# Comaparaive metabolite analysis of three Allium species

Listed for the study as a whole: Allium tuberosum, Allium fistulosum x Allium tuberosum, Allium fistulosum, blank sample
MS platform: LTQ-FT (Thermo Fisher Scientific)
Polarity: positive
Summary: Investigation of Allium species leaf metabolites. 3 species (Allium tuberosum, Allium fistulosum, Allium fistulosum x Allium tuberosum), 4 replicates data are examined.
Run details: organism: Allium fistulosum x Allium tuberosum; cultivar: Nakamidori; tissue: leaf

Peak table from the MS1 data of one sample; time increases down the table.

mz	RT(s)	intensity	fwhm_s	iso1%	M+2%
1368.387	2085	3.9e4	16	-	-
315.089	2085	2.8e4	42	-	-
489.036	2085	2.3e4	75	-	-
332.265	2085	2.2e4	17	-	-
332.275	2086	1.1e5	30	37	-
228.195	2088	4.3e4	12	-	-
315.123	2088	3.4e4	6	-	-
333.275	2088	3.1e4	15	-	-
380.023	2089	1.5e4	11	-	-
228.196	2091	6.4e4	4	-	-
266.232	2091	2.3e4	52	-	-
811.453	2091	1.4e4	21	-	-
376.032	2092	3.0e4	29	-	-
142.097	2094	3.1e4	25	-	-
537.150	2095	3.9e4	19	-	-
242.075	2095	3.6e4	12	-	-
223.064	2097	6.4e4	72	-	-
376.042	2097	5.1e4	250	-	-
961.795	2097	2.4e4	10	-	-
811.386	2097	1.6e4	10	-	-
282.103	2100	1.8e4	73	-	-
382.029	2101	2.1e4	44	-	-
535.052	2101	2.1e4	48	-	-
656.314	2103	5.2e4	10	-	-
810.381	2103	3.5e4	8	-	-
142.098	2103	3.0e4	22	-	-
540.603	2103	1.3e4	18	-	-
332.286	2105	7.2e4	13	-	-
658.330	2105	4.8e4	10	-	-
559.215	2105	3.4e4	9	-	-
628.195	2105	1.6e4	24	-	-
389.116	2105	1.4e4	17	-	-
1102.665	2105	1.3e4	10	-	-
810.377	2107	4.8e4	51	-	-
332.289	2107	2.7e4	10	-	-
394.362	2107	2.6e4	14	-	-
309.998	2108	2.4e4	35	-	-
714.552	2110	2.4e4	59	-	-
362.290	2110	2.3e4	7	-	-
1101.662	2110	1.4e4	20	-	-
